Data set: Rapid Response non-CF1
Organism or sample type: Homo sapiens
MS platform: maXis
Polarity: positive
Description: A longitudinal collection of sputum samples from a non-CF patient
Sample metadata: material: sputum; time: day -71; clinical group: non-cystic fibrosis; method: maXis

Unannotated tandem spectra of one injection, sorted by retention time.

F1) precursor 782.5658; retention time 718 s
LARGE, over 33%: 146.980,184.072,723.485,782.561 | MEDIUM, 8 to 33%: 117.085,185.080,218.914,226.954,338.184,366.282,367.211,387.290,435.309,597.483,657.045,778.549,779.549,780.548

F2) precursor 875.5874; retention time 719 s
LARGE, over 33%: 872.619,873.624,875.587 | MEDIUM, 8 to 33%: 175.154,203.121,277.130,323.118,323.162,324.121,379.173,758.579,806.580,807.555,807.591,809.585,812.603,817.559,871.613

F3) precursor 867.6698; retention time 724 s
LARGE, over 33%: 323.113 | MEDIUM, 8 to 33%: 107.085,305.102,324.119,360.146,361.169,362.159,363.167,379.174,380.172,397.188,398.191,402.162,436.237,437.241,509.313,679.475,864.584

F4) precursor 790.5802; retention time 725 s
LARGE, over 33%: 184.072 | MEDIUM, 8 to 33%: 87.043,93.065,124.083,146.978,185.079,190.022,198.970,266.302,281.106,349.181,377.195,403.241,565.311,603.530,725.508,788.564,790.577

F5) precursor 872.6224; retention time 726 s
LARGE, over 33%: 323.113,872.619 | MEDIUM, 8 to 33%: 277.103,305.101,324.116,325.131,341.127,362.160,379.175,380.179,397.185,398.190,435.240,509.315,808.606,809.581,815.561,870.610

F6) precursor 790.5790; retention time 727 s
LARGE, over 33%: 184.073,790.575 | MEDIUM, 8 to 33%: 99.072,120.961,124.090,193.197,215.840,261.072,265.262,339.286,426.840,443.224,537.252,603.534,604.545,729.488,731.506,786.468

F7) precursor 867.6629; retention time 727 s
LARGE, over 33%: 323.113,362.162,380.169,436.233,509.306 | MEDIUM, 8 to 33%: 87.041,115.087,155.891,295.116,306.105,324.112,360.147,363.157,378.150,379.177,381.172,397.186,437.231

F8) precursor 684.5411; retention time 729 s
LARGE, over 33%: 239.056 | MEDIUM, 8 to 33%: 110.851,115.038,132.101,149.057,158.961,167.067,178.058,195.069,211.067,221.046,241.073,253.114,257.060,295.117,296.123,351.194,447.988

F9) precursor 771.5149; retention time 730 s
LARGE, over 33%: 184.073,195.003,267.087 | MEDIUM, 8 to 33%: 146.980,221.083,265.072,307.083,335.148,392.216,397.224,424.269,424.323,426.278,442.295,480.334,554.410,577.531,771.510

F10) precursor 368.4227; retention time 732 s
LARGE, over 33%: 368.422 | MEDIUM, 8 to 33%: 87.978,104.003,107.083,158.153,159.129,161.134,163.101,207.126,230.142,267.132,292.146,324.377,329.189 | SMALL, up to 8%: 184.893,234.883,320.102,327.154

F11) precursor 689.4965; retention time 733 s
LARGE, over 33%: 689.495 | MEDIUM, 8 to 33%: 577.368 | SMALL, up to 8%: 126.026,141.124,184.074,214.056,216.928,233.041,239.059,296.122,297.134,465.246,466.253,468.260,485.360,521.298,549.504,578.374

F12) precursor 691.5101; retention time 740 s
LARGE, over 33%: 691.512 | MEDIUM, 8 to 33%: 577.369,579.385,689.496 | SMALL, up to 8%: 151.098,164.118,223.073,241.067,242.071,243.069,297.029,298.133,315.143,392.951,578.378,580.385,581.392,689.605

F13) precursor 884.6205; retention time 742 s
LARGE, over 33%: 884.619 | MEDIUM, 8 to 33%: 100.038,118.060,127.111,177.114,236.168,297.107,299.110,332.952,375.164,381.158,389.096,392.167,393.185,602.206,697.483,757.564,768.601

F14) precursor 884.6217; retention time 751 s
LARGE, over 33%: 884.620 | MEDIUM, 8 to 33%: 374.160,375.166,393.175,820.497 | SMALL, up to 8%: 116.070,145.061,285.166,314.670,376.172,437.143,573.529,645.483,680.474,756.555,767.484,808.596,881.637

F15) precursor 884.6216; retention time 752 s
LARGE, over 33%: 884.623 | MEDIUM, 8 to 33%: 374.171,392.177,393.185,756.552 | SMALL, up to 8%: 236.131,302.170,319.062,330.173,377.171,448.223,452.243,464.967,523.307,754.551,757.565,814.634,821.527

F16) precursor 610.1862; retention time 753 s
LARGE, over 33%: 221.084,239.094,285.012,299.064,355.073 | MEDIUM, 8 to 33%: 147.066,149.043,167.055,225.041,241.102,267.000,281.052,344.976,356.072,357.070,400.988,415.033,418.992

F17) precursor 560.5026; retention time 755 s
LARGE, over 33%: 560.510 | MEDIUM, 8 to 33%: 101.070,108.029,111.079,133.087,160.084,239.054,253.921,297.993,303.114,345.081,356.068,392.318,407.098,413.193,417.215,433.035,557.496

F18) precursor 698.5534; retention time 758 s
LARGE, over 33%: 181.049,209.079,253.070,560.497 | MEDIUM, 8 to 33%: 47.037,131.070,163.075,207.066,226.948,233.026,235.058,254.072,297.208,309.136,327.149,423.262,439.265,561.502

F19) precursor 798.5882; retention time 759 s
LARGE, over 33%: 195.001,798.587 | MEDIUM, 8 to 33%: 146.978,150.082,175.076,184.072,185.076,230.156,262.166,340.296,348.151,351.172,364.168,459.246,461.268,462.267,494.339,728.511

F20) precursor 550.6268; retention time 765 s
LARGE, over 33%: 550.629 | MEDIUM, 8 to 33%: 87.039,155.172,216.922,234.186,240.097,241.100,242.299,281.176,282.280,322.873,327.127,347.756,353.290,365.914,409.347,452.911,541.893

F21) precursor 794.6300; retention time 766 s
LARGE, over 33%: 258.149,348.145,792.562 | MEDIUM, 8 to 33%: 181.050,184.072,195.055,286.144,304.154,330.132,339.286,349.153,404.205,422.215,603.545,604.514,735.534,790.550,791.570

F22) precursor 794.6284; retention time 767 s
LARGE, over 33%: 181.049,348.146,404.205 | MEDIUM, 8 to 33%: 184.071,195.002,256.128,258.148,302.138,304.153,320.139,330.130,339.290,349.151,377.216,603.531,604.544,790.536,791.557

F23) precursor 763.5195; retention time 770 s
LARGE, over 33%: 184.073 | MEDIUM, 8 to 33%: 87.052,101.070,185.079,341.042,492.191,577.516,703.518,704.514,760.564 | SMALL, up to 8%: 104.104,162.065,164.008,221.226,229.146,756.555,761.499,761.577

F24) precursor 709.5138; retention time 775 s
LARGE, over 33%: 495.268,551.330,552.333,607.391,608.395,663.453 | MEDIUM, 8 to 33%: 184.073,207.170,278.283,439.198,496.275,497.268,553.342,554.342,664.459,665.458,705.515,706.529

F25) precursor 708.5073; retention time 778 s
LARGE, over 33%: 495.261,551.326,552.328,607.387,663.449,664.452 | MEDIUM, 8 to 33%: 184.069,439.207,496.266,553.333,608.390,609.397,665.456,704.529,705.513 | SMALL, up to 8%: 497.281,665.594,708.504

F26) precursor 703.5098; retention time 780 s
LARGE, over 33%: 184.073,703.512 | MEDIUM, 8 to 33%: 86.094,185.077,226.087,226.950,235.054,253.069,304.155,339.281,479.259,495.268,551.325,591.389,592.383,607.392,663.455,701.408

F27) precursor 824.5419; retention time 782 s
LARGE, over 33%: 124.086,165.111,166.098,685.429,686.441,756.548 | MEDIUM, 8 to 33%: 146.977,162.080,163.098,184.071,233.172,307.084,325.091,688.454,697.467,698.483,757.558,821.523

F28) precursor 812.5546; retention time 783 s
LARGE, over 33%: 148.086,150.101,151.089,152.090,184.072,685.436,751.523,810.595 | MEDIUM, 8 to 33%: 108.070,137.073,146.982,150.128,152.119,153.101,208.001,549.495,698.477,756.558

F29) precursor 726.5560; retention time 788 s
LARGE, over 33%: 685.437,686.442 | MEDIUM, 8 to 33%: 337.269,339.288,361.277,666.486,687.439 | SMALL, up to 8%: 135.120,171.012,184.069,298.927,542.494,561.518,681.505,683.494,685.532,688.466,724.523

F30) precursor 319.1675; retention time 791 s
LARGE, over 33%: 213.112,236.102,319.168 | MEDIUM, 8 to 33%: 51.947,82.945,145.078,155.064,184.887,191.108,198.085,211.094,212.106,215.100,238.111,249.133,263.113,278.141,287.181

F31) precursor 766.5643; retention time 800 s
LARGE, over 33%: 184.072,577.520 | MEDIUM, 8 to 33%: 86.092,125.001,128.092,146.981,185.074,186.079,194.999,210.915,228.875,265.253,339.283,575.500,578.525,579.535,625.540,628.537
